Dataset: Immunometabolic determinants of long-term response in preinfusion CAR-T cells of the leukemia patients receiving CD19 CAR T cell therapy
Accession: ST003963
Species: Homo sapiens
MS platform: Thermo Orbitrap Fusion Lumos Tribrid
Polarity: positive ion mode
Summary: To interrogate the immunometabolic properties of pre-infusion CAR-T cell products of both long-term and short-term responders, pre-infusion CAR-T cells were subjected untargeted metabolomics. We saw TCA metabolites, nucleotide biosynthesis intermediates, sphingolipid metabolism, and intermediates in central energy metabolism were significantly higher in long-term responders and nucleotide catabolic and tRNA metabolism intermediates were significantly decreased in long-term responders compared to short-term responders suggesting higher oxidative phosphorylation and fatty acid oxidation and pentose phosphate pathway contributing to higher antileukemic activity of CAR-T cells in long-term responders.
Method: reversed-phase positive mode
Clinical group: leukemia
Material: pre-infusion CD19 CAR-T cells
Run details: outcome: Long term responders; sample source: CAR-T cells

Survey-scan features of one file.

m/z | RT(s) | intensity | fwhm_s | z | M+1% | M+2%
351.1035 | 271 | 2.0e5 | 4 | - | - | -
622.8258 | 271 | 1.9e5 | 3 | - | - | -
711.8001 | 271 | 4.9e5 | 4 | - | - | -
623.2013 | 271 | 3.8e5 | 3 | - | - | -
830.2652 | 271 | 3.3e5 | 4 | 3 | 133 | -
712.3711 | 271 | 3.2e5 | 4 | - | - | -
593.9066 | 271 | 3.1e5 | 3 | - | - | -
717.8031 | 271 | 2.6e5 | 4 | - | - | -
365.0925 | 271 | 2.5e5 | 5 | - | - | -
549.1766 | 271 | 2.4e5 | 3 | - | - | -
714.2211 | 271 | 2.0e5 | 11 | - | - | -
1245.1427 | 271 | 2.0e5 | 4 | 2 | 81 | -
215.0602 | 271 | 1.9e5 | 5 | - | - | -
837.4347 | 271 | 1.9e5 | 3 | - | - | -
711.9433 | 272 | 5.2e5 | 4 | - | - | -
628.2048 | 272 | 2.6e5 | 3 | - | - | -
787.5154 | 272 | 2.4e5 | 3 | - | - | -
996.7155 | 272 | 2.3e5 | 3 | - | - | -
713.9352 | 272 | 3.2e5 | 5 | - | - | -
714.0785 | 272 | 2.4e5 | 7 | - | - | -
832.9233 | 273 | 2.8e5 | 4 | - | - | -
1062.9388 | 274 | 6.5e5 | 3 | 2 | 96 | -
677.8880 | 274 | 3.5e5 | 3 | 2 | 55 | -
786.1647 | 274 | 2.4e5 | 8 | - | - | -
113.9636 | 275 | 1.1e6 | 30 | - | - | -
283.1751 | 275 | 1.0e6 | 3 | 1 | 12 | -
300.2018 | 275 | 9.0e5 | 3 | - | - | -
230.0982 | 275 | 4.1e5 | 4 | - | - | -
121.0841 | 275 | 1.4e6 | 5 | 1 | 9 | -
231.1704 | 275 | 6.3e5 | 3 | - | - | -
207.1130 | 275 | 4.5e5 | 4 | - | - | -
154.9902 | 275 | 3.5e5 | 59 | - | - | -
162.1106 | 275 | 2.5e5 | 4 | - | - | -
209.1135 | 275 | 2.2e5 | 3 | - | - | -
998.3043 | 276 | 3.3e5 | 5 | - | - | -
224.1112 | 276 | 2.5e5 | 3 | - | - | -
624.3189 | 276 | 2.1e5 | 7 | 2 | 64 | -
258.1165 | 276 | 1.9e5 | 3 | - | - | -
713.3632 | 276 | 1.1e6 | 4 | - | - | -
713.5064 | 276 | 1.0e6 | 4 | - | - | -
831.9218 | 276 | 5.8e5 | 7 | 3 | 140 | -
713.7925 | 276 | 5.2e5 | 7 | - | - | -
998.7050 | 276 | 3.2e5 | 4 | - | - | -
713.0767 | 276 | 3.2e5 | 5 | - | - | -
998.9058 | 276 | 2.2e5 | 7 | - | - | -
624.5691 | 276 | 2.0e5 | 4 | - | - | -
120.0236 | 276 | 2.0e5 | 63 | - | - | -
832.0888 | 277 | 7.8e5 | 8 | 3 | 97 | -
713.2197 | 277 | 7.4e5 | 5 | - | - | -
713.6494 | 277 | 6.9e5 | 6 | - | - | -
538.7815 | 277 | 3.3e5 | 2 | - | - | -
831.7551 | 277 | 2.8e5 | 9 | 1 | 73 | -
539.0321 | 277 | 2.3e5 | 3 | - | - | -
998.5043 | 277 | 3.2e5 | 7 | - | - | -
624.1933 | 277 | 2.8e5 | 2 | 2 | 43 | -
314.1812 | 277 | 2.4e5 | 3 | - | - | -
538.5309 | 277 | 2.0e5 | 3 | - | - | -
489.6159 | 278 | 2.5e5 | 2 | 3 | 57 | -
624.4440 | 278 | 2.1e5 | 7 | - | - | -
367.1963 | 278 | 2.9e5 | 3 | - | - | -
474.2345 | 279 | 2.2e5 | 2 | 3 | 72 | -
118.0862 | 280 | 1.1e6 | 25 | - | - | -
114.0913 | 280 | 3.5e5 | 9 | - | - | -
209.1383 | 280 | 2.0e5 | 3 | - | - | -
182.1087 | 281 | 4.1e5 | 3 | 1 | 17 | -
709.6533 | 281 | 4.5e5 | 4 | - | - | -
709.5112 | 281 | 3.8e5 | 4 | - | - | -
620.9481 | 281 | 1.9e5 | 4 | - | - | -
827.5951 | 282 | 3.1e5 | 4 | - | - | -
709.2242 | 282 | 2.2e5 | 3 | - | - | -
709.3679 | 282 | 3.3e5 | 4 | - | - | -
168.1469 | 282 | 2.1e5 | 3 | - | - | -
327.2015 | 283 | 9.6e5 | 3 | 1 | 13 | -
125.0363 | 283 | 5.0e5 | 9 | - | - | -
113.1072 | 283 | 4.6e5 | 4 | - | - | -
227.1755 | 284 | 4.0e5 | 6 | 1 | 16 | -
188.0930 | 284 | 2.9e5 | 4 | - | - | -
124.0394 | 285 | 4.1e5 | 18 | - | - | -
358.2073 | 285 | 2.9e5 | 3 | - | - | -
428.2491 | 286 | 5.1e5 | 3 | 1 | 19 | -
411.2226 | 286 | 3.9e5 | 3 | 1 | 17 | -
246.1701 | 287 | 3.6e5 | 3 | - | - | -
150.0914 | 289 | 4.7e5 | 17 | - | - | -
115.0865 | 289 | 4.2e5 | 28 | - | - | -
118.0862 | 290 | 1.3e6 | 22 | - | - | -
371.2276 | 290 | 9.3e5 | 3 | 1 | 15 | -
158.9613 | 290 | 7.6e5 | 95 | - | - | -
113.1073 | 290 | 4.6e5 | 11 | - | - | -
360.0609 | 290 | 3.3e5 | 3 | - | - | -
343.0344 | 290 | 3.2e5 | 3 | - | - | -
174.1488 | 290 | 4.9e5 | 4 | - | - | -
393.2098 | 290 | 2.2e5 | 2 | - | - | -
472.2752 | 292 | 6.9e5 | 3 | 1 | 23 | -
124.0869 | 292 | 4.9e5 | 7 | - | - | -
217.0972 | 293 | 6.0e5 | 3 | 1 | 13 | -
144.0808 | 293 | 4.2e5 | 3 | - | - | -
402.2334 | 293 | 2.7e5 | 3 | - | - | -
455.2489 | 293 | 2.7e5 | 3 | - | - | -
143.0396 | 294 | 4.0e5 | 93 | - | - | -
232.1164 | 296 | 6.9e5 | 4 | 1 | 11 | -
130.0079 | 296 | 3.8e5 | 83 | - | - | -
145.0353 | 296 | 3.0e5 | 82 | - | - | -
702.6991 | 296 | 2.2e5 | 3 | 3 | 115 | -
415.2539 | 296 | 5.3e5 | 3 | 1 | 19 | -
124.0757 | 296 | 2.9e5 | 8 | - | - | -
416.2129 | 296 | 2.3e5 | 3 | - | - | -
122.0965 | 297 | 1.6e6 | 7 | - | - | -
180.0657 | 297 | 2.1e5 | 3 | - | - | -
220.1332 | 297 | 1.9e5 | 3 | - | - | -
125.0597 | 298 | 2.7e5 | 8 | - | - | -
516.3016 | 299 | 6.4e5 | 3 | 1 | 30 | -
124.0869 | 299 | 5.0e5 | 5 | - | - | -
122.0964 | 299 | 1.5e6 | 2 | - | - | -
113.1072 | 299 | 4.0e5 | 2 | - | - | -
140.0818 | 299 | 2.7e5 | 11 | - | - | -
446.2598 | 299 | 2.7e5 | 3 | - | - | -
459.2802 | 302 | 3.7e5 | 3 | - | - | -
122.0964 | 303 | 1.5e6 | 4 | - | - | -
460.2390 | 303 | 1.8e5 | 4 | - | - | -
560.3278 | 304 | 4.8e5 | 3 | 1 | 27 | -
490.2860 | 305 | 2.2e5 | 3 | - | - | -
649.3599 | 305 | 1.9e5 | 4 | 2 | 51 | -
158.0028 | 307 | 9.7e5 | 94 | - | - | -
503.3065 | 307 | 2.1e5 | 3 | - | - | -
950.1610 | 308 | 2.4e5 | 3 | 3 | 109 | -
122.0964 | 309 | 1.5e6 | 9 | - | - | -
504.2652 | 309 | 2.9e5 | 3 | 1 | 20 | -
604.3540 | 309 | 4.0e5 | 3 | 1 | 26 | -
736.3911 | 309 | 4.0e5 | 3 | 2 | 72 | -
216.1958 | 310 | 3.8e5 | 4 | - | - | -
1010.9739 | 311 | 3.5e5 | 3 | - | - | -
183.1017 | 311 | 3.1e5 | 8 | - | - | -
1010.8734 | 311 | 2.7e5 | 4 | - | - | -
918.8862 | 311 | 2.6e5 | 5 | - | - | -
918.7949 | 311 | 2.6e5 | 3 | - | - | -
919.3417 | 311 | 2.5e5 | 4 | - | - | -
1122.9695 | 311 | 5.1e5 | 3 | - | - | -
1010.7738 | 311 | 4.8e5 | 3 | - | - | -
1122.8577 | 311 | 3.8e5 | 3 | 3 | 138 | -
202.2165 | 311 | 3.2e5 | 4 | - | - | -
919.2499 | 311 | 2.8e5 | 3 | - | - | -
1263.3396 | 311 | 2.7e5 | 3 | - | - | -
1263.2136 | 311 | 2.5e5 | 4 | 2 | 76 | -
919.1594 | 311 | 2.4e5 | 4 | - | - | -
1263.0898 | 311 | 2.4e5 | 3 | - | - | -
1010.6735 | 311 | 2.3e5 | 4 | 2 | 115 | -
918.9767 | 311 | 2.2e5 | 3 | - | - | -
1123.6385 | 311 | 2.2e5 | 2 | - | - | -
1263.8423 | 311 | 1.9e5 | 3 | - | - | -
1262.9618 | 311 | 1.9e5 | 3 | 2 | 158 | -
453.3438 | 311 | 1.8e5 | 3 | - | - | -
564.3592 | 312 | 1.3e6 | 3 | 1 | 30 | -
223.1541 | 312 | 5.0e5 | 3 | - | - | -
1123.3039 | 312 | 4.3e5 | 3 | - | - | -
1122.7475 | 312 | 3.0e5 | 3 | 3 | 176 | -
919.0678 | 312 | 3.0e5 | 3 | - | - | -
1102.1571 | 312 | 2.4e5 | 2 | 3 | 152 | -
1011.2756 | 312 | 2.3e5 | 4 | - | - | -
1281.4537 | 312 | 2.0e5 | 2 | - | - | -
125.0363 | 312 | 3.9e5 | 90 | - | - | -
116.1069 | 312 | 3.0e5 | 10 | - | - | -
1010.5726 | 312 | 2.5e5 | 5 | 2 | 143 | -
290.1600 | 313 | 2.3e5 | 5 | - | - | -
766.6234 | 314 | 7.3e5 | 3 | - | - | -
712.0082 | 314 | 6.1e5 | 4 | - | - | -
767.0088 | 314 | 5.5e5 | 3 | - | - | -
712.2948 | 314 | 5.2e5 | 4 | - | - | -
830.3414 | 314 | 4.6e5 | 3 | 3 | 140 | -
905.8254 | 314 | 4.5e5 | 3 | - | - | -
905.7337 | 314 | 4.2e5 | 2 | - | - | -
906.1889 | 314 | 4.1e5 | 3 | - | - | -
766.5464 | 314 | 3.9e5 | 6 | - | - | -
830.2580 | 314 | 3.4e5 | 2 | 2 | 150 | -
548.2918 | 314 | 2.7e5 | 3 | - | - | -
664.6745 | 314 | 2.6e5 | 3 | - | - | -
906.3708 | 314 | 2.3e5 | 4 | - | - | -
1106.7840 | 314 | 2.2e5 | 4 | 3 | 190 | -
295.1154 | 314 | 2.1e5 | 4 | - | - | -
664.8094 | 314 | 1.9e5 | 3 | - | - | -
766.7002 | 314 | 9.7e5 | 3 | - | - | -
766.8544 | 314 | 8.5e5 | 3 | - | - | -
830.4238 | 314 | 8.0e5 | 4 | - | - | -
766.9318 | 314 | 7.0e5 | 3 | - | - | -
830.5081 | 314 | 6.9e5 | 4 | - | - | -
766.7774 | 314 | 6.1e5 | 3 | - | - | -
1107.0070 | 314 | 5.7e5 | 3 | - | - | -
996.4073 | 314 | 4.7e5 | 3 | - | - | -
711.8649 | 314 | 4.5e5 | 3 | 2 | 56 | -
711.9367 | 314 | 4.4e5 | 3 | - | - | -
712.1512 | 314 | 4.4e5 | 3 | - | - | -
906.2806 | 314 | 3.9e5 | 3 | - | - | -
905.9169 | 314 | 3.9e5 | 3 | - | - | -
819.0472 | 314 | 3.6e5 | 4 | - | - | -
996.6076 | 314 | 3.5e5 | 3 | - | - | -
744.8634 | 314 | 3.4e5 | 3 | - | - | -
1106.8951 | 314 | 3.4e5 | 4 | 3 | 148 | -
909.9402 | 314 | 2.9e5 | 4 | - | - | -
819.1483 | 314 | 2.7e5 | 3 | - | - | -
1107.3405 | 314 | 2.7e5 | 4 | - | - | -
996.8084 | 314 | 2.6e5 | 3 | - | - | -
819.2492 | 314 | 2.3e5 | 4 | - | - | -
767.1630 | 314 | 2.3e5 | 3 | - | - | -
664.5414 | 314 | 2.1e5 | 3 | - | - | -
648.3801 | 314 | 2.1e5 | 3 | - | - | -
1245.2549 | 314 | 2.0e5 | 3 | - | - | -
909.7202 | 314 | 2.0e5 | 3 | 3 | 174 | -
714.9777 | 315 | 1.3e6 | 4 | - | - | -
779.8837 | 315 | 1.2e6 | 4 | - | - | -
714.4766 | 315 | 1.1e6 | 4 | 3 | 184 | -
830.5909 | 315 | 8.4e5 | 3 | - | - | -
952.2986 | 315 | 8.2e5 | 4 | 3 | 208 | -
857.0695 | 315 | 6.4e5 | 3 | 1 | 25 | -
712.0798 | 315 | 6.3e5 | 3 | - | - | -
906.0076 | 315 | 6.0e5 | 4 | - | - | -
996.2079 | 315 | 5.4e5 | 2 | 2 | 63 | -
1224.5244 | 315 | 5.4e5 | 3 | - | - | -
659.9800 | 315 | 4.4e5 | 4 | - | - | -
857.9714 | 315 | 4.3e5 | 3 | - | - | -
906.0989 | 315 | 4.3e5 | 3 | - | - | -
1072.0859 | 315 | 4.1e5 | 4 | - | - | -
830.8427 | 315 | 3.7e5 | 3 | - | - | -
996.5076 | 315 | 3.5e5 | 3 | - | - | -
1224.6691 | 315 | 3.4e5 | 5 | - | - | -
818.9478 | 315 | 2.9e5 | 3 | - | - | -
744.5896 | 315 | 2.7e5 | 3 | - | - | -
830.9267 | 315 | 2.6e5 | 4 | - | - | -
1224.9536 | 315 | 2.4e5 | 4 | - | - | -
1023.5561 | 315 | 2.4e5 | 3 | - | - | -
664.7418 | 315 | 2.3e5 | 3 | - | - | -
1023.4316 | 315 | 2.3e5 | 4 | - | - | -
910.2758 | 315 | 2.3e5 | 4 | - | - | -
769.2431 | 315 | 2.2e5 | 4 | - | - | -
909.8302 | 315 | 2.1e5 | 4 | 3 | 101 | -
1223.9517 | 315 | 1.8e5 | 4 | - | - | -
952.5216 | 315 | 1.5e6 | 4 | - | - | -
857.5709 | 315 | 1.5e6 | 4 | - | - | -
779.7926 | 315 | 1.4e6 | 4 | - | - | -
952.4100 | 315 | 1.4e6 | 4 | 3 | 100 | -
1071.5854 | 315 | 1.3e6 | 4 | - | - | -
1071.4600 | 315 | 1.2e6 | 4 | - | - | -
1071.3346 | 315 | 1.2e6 | 4 | - | - | -
857.1700 | 315 | 1.1e6 | 4 | 2 | 116 | -
857.7711 | 315 | 1.0e6 | 3 | - | - | -
952.8556 | 315 | 9.5e5 | 4 | - | - | -
659.8256 | 315 | 8.4e5 | 3 | - | - | -
659.7485 | 315 | 7.9e5 | 3 | - | - | -
1071.8363 | 315 | 7.6e5 | 4 | - | - | -
1071.2095 | 315 | 6.5e5 | 3 | 2 | 178 | -
779.2458 | 315 | 6.3e5 | 4 | - | - | -
714.3931 | 315 | 5.9e5 | 4 | - | - | -
659.9032 | 315 | 5.8e5 | 2 | - | - | -
1071.9623 | 315 | 5.4e5 | 3 | - | - | -
857.8711 | 315 | 4.7e5 | 5 | - | - | -
1224.3810 | 315 | 4.6e5 | 3 | - | - | -
712.2234 | 315 | 4.3e5 | 4 | - | - | -
659.5943 | 315 | 4.0e5 | 3 | - | - | -
1224.2375 | 315 | 3.9e5 | 4 | - | - | -
780.0661 | 315 | 3.6e5 | 4 | - | - | -
780.1572 | 315 | 3.5e5 | 4 | - | - | -
952.1865 | 315 | 3.0e5 | 4 | 1 | 73 | -
767.0861 | 315 | 2.9e5 | 4 | - | - | -
1023.6819 | 315 | 2.7e5 | 4 | - | - | -
123.1168 | 315 | 2.7e5 | 4 | - | - | -
779.9749 | 316 | 7.9e5 | 3 | - | - | -
659.6717 | 316 | 7.6e5 | 3 | - | - | -
715.0611 | 316 | 6.3e5 | 3 | - | - | -
659.5179 | 316 | 3.0e5 | 3 | - | - | -
818.8477 | 316 | 3.0e5 | 3 | - | - | -
1071.0848 | 316 | 2.9e5 | 4 | - | - | -
1224.8122 | 316 | 2.8e5 | 4 | - | - | -
769.1520 | 316 | 2.8e5 | 3 | - | - | -
1224.0933 | 316 | 2.4e5 | 3 | - | - | -
769.0596 | 316 | 2.2e5 | 4 | - | - | -
608.3856 | 316 | 8.2e5 | 3 | 1 | 27 | -
705.3072 | 317 | 2.6e5 | 4 | - | - | -
390.0715 | 317 | 2.2e5 | 3 | - | - | -
846.0659 | 317 | 2.0e5 | 5 | - | - | -
169.0859 | 317 | 8.0e5 | 5 | 1 | 12 | -
705.1399 | 317 | 1.8e5 | 5 | - | - | -
232.1908 | 318 | 5.1e5 | 3 | - | - | -
932.7056 | 318 | 2.0e5 | 2 | - | - | -
991.4373 | 319 | 5.0e5 | 3 | - | - | -
1132.7839 | 319 | 4.7e5 | 4 | - | - | -
932.8224 | 319 | 4.1e5 | 2 | - | - | -
933.1174 | 319 | 3.4e5 | 3 | - | - | -
1132.6393 | 319 | 3.4e5 | 3 | - | - | -
1132.8543 | 319 | 2.6e5 | 3 | - | - | -
933.1765 | 319 | 2.6e5 | 6 | - | - | -
592.3177 | 319 | 2.2e5 | 3 | - | - | -
264.1595 | 319 | 2.2e5 | 3 | - | - | -
1219.9217 | 319 | 2.0e5 | 5 | - | - | -
933.0583 | 320 | 7.2e5 | 2 | - | - | -
991.3123 | 320 | 6.7e5 | 3 | - | - | -
991.1867 | 320 | 6.1e5 | 3 | - | - | -
932.9995 | 320 | 4.6e5 | 4 | - | - | -
932.8815 | 320 | 4.5e5 | 3 | - | - | -
1132.7111 | 320 | 4.5e5 | 5 | - | - | -
1057.3311 | 320 | 4.4e5 | 3 | - | - | -
1057.1307 | 320 | 4.2e5 | 3 | - | - | -
991.1228 | 320 | 4.0e5 | 4 | - | - | -
991.2492 | 320 | 3.7e5 | 2 | - | - | -
881.1108 | 320 | 2.7e5 | 3 | - | - | -
758.8866 | 320 | 2.3e5 | 4 | - | - | -
991.6244 | 320 | 2.3e5 | 4 | - | - | -
1219.5324 | 320 | 2.3e5 | 3 | - | - | -
881.2785 | 320 | 2.2e5 | 4 | - | - | -
990.8726 | 320 | 2.2e5 | 2 | - | - | -
817.1079 | 320 | 2.1e5 | 5 | - | - | -
932.7637 | 320 | 2.1e5 | 4 | - | - | -
834.7913 | 320 | 1.8e5 | 6 | - | - | -
978.4896 | 320 | 1.8e5 | 5 | - | - | -
652.4116 | 320 | 5.0e5 | 3 | 1 | 30 | -
1057.2646 | 320 | 4.5e5 | 5 | - | - | -
453.3437 | 320 | 4.5e5 | 3 | 1 | 27 | -
991.3743 | 320 | 4.3e5 | 3 | - | - | -
1057.1982 | 320 | 4.2e5 | 5 | - | - | -
991.0619 | 320 | 3.0e5 | 3 | 2 | 88 | -
1321.1615 | 320 | 3.0e5 | 5 | - | - | -
1132.5686 | 320 | 3.0e5 | 3 | - | - | -
990.9985 | 320 | 2.9e5 | 4 | 2 | 116 | -
758.9582 | 320 | 2.6e5 | 3 | - | - | -
1057.5999 | 320 | 2.6e5 | 3 | - | - | -
817.1854 | 320 | 2.4e5 | 5 | - | - | -
1057.4649 | 320 | 2.4e5 | 5 | - | - | -
880.9985 | 320 | 2.2e5 | 4 | 3 | 128 | -
978.4063 | 320 | 2.1e5 | 4 | - | - | -
1132.4260 | 320 | 2.0e5 | 5 | 2 | 107 | -
817.4939 | 320 | 2.0e5 | 2 | - | - | -
834.8430 | 320 | 1.9e5 | 4 | - | - | -
885.6173 | 320 | 1.9e5 | 3 | - | - | -
1219.6872 | 320 | 1.8e5 | 3 | - | - | -
218.2115 | 321 | 9.6e5 | 3 | - | - | -
881.2229 | 321 | 3.2e5 | 4 | - | - | -
932.9417 | 321 | 3.2e5 | 5 | - | - | -
1057.5309 | 321 | 2.4e5 | 4 | - | - | -
817.3395 | 321 | 2.3e5 | 3 | - | - | -
284.2068 | 321 | 8.3e5 | 3 | 1 | 13 | -
978.2380 | 321 | 2.2e5 | 4 | - | - | -
192.1020 | 322 | 1.3e6 | 6 | 1 | 12 | -
933.2354 | 322 | 2.2e5 | 5 | - | - | -
990.9358 | 322 | 2.3e5 | 6 | - | - | -
122.0964 | 325 | 1.3e6 | 15 | - | - | -
125.9862 | 325 | 5.3e5 | 168 | - | - | -
118.0862 | 327 | 1.3e6 | 25 | - | - | -
436.1750 | 328 | 2.5e5 | 3 | - | - | -
122.0964 | 330 | 1.4e6 | 7 | - | - | -
118.0862 | 330 | 1.3e6 | 6 | 1 | 7 | -
815.4216 | 330 | 5.6e5 | 3 | - | - | -
896.8623 | 330 | 4.0e5 | 3 | - | - | -
896.7622 | 330 | 3.7e5 | 4 | 2 | 56 | -
815.6944 | 330 | 3.6e5 | 3 | - | - | -
897.0633 | 331 | 5.5e5 | 3 | - | - | -
815.6036 | 331 | 4.6e5 | 4 | - | - | -
815.5125 | 331 | 4.4e5 | 4 | - | - | -
996.4014 | 331 | 4.4e5 | 3 | - | - | -
996.1789 | 331 | 3.3e5 | 2 | 3 | 129 | -
896.6627 | 331 | 3.2e5 | 4 | 2 | 122 | -
1120.9493 | 331 | 2.9e5 | 3 | - | - | -
996.2904 | 331 | 2.7e5 | 3 | 3 | 154 | -
996.7356 | 331 | 2.2e5 | 2 | - | - | -
815.7868 | 331 | 2.1e5 | 4 | - | - | -
1120.7014 | 331 | 2.0e5 | 3 | 2 | 87 | -
893.9127 | 331 | 1.9e5 | 3 | - | - | -
896.9631 | 332 | 4.9e5 | 4 | - | - | -
1120.8258 | 332 | 2.6e5 | 3 | - | - | -
815.2402 | 332 | 2.5e5 | 3 | - | - | -
815.3313 | 332 | 3.4e5 | 4 | - | - | -
218.2115 | 333 | 2.6e5 | 4 | - | - | -
209.1002 | 335 | 1.6e6 | 3 | 1 | 9 | -
121.0841 | 335 | 1.4e6 | 3 | 1 | 8 | -
167.0895 | 335 | 8.6e5 | 4 | - | - | -
1087.0317 | 335 | 4.3e5 | 3 | - | - | -
1086.7807 | 335 | 3.9e5 | 3 | 2 | 78 | -
253.0641 | 335 | 3.4e5 | 3 | - | - | -
163.0947 | 335 | 1.9e5 | 3 | - | - | -
1086.5301 | 335 | 1.9e5 | 3 | - | - | -
122.0964 | 336 | 1.3e6 | 7 | - | - | -
1087.5333 | 336 | 2.3e5 | 3 | - | - | -
329.1573 | 338 | 2.2e5 | 10 | - | - | -
118.0862 | 338 | 1.3e6 | 2 | - | - | -
109.0648 | 340 | 2.7e5 | 8 | - | - | -
271.1519 | 340 | 1.9e5 | 7 | - | - | -
188.0707 | 340 | 9.6e5 | 3 | 1 | 11 | -
201.1023 | 340 | 8.4e5 | 3 | 1 | 24 | -
159.0916 | 340 | 7.0e5 | 3 | - | - | -
269.0898 | 340 | 6.9e5 | 3 | - | - | -
291.0717 | 340 | 4.0e5 | 3 | - | - | -
130.0651 | 340 | 3.5e5 | 3 | - | - | -
124.0869 | 340 | 3.4e5 | 3 | - | - | -
229.0973 | 340 | 3.2e5 | 3 | - | - | -
205.0971 | 340 | 2.5e5 | 3 | - | - | -
165.0910 | 341 | 2.4e5 | 6 | - | - | -
355.0637 | 342 | 2.2e5 | 3 | 1 | 37 | -
111.0804 | 343 | 4.3e5 | 9 | - | - | -
153.0911 | 343 | 4.2e5 | 10 | - | - | -
171.1015 | 343 | 2.1e5 | 11 | - | - | -
271.1153 | 344 | 3.1e5 | 3 | - | - | -
211.1329 | 345 | 3.5e5 | 7 | - | - | -
975.9528 | 345 | 1.8e5 | 3 | - | - | -
321.1311 | 346 | 2.4e5 | 5 | - | - | -
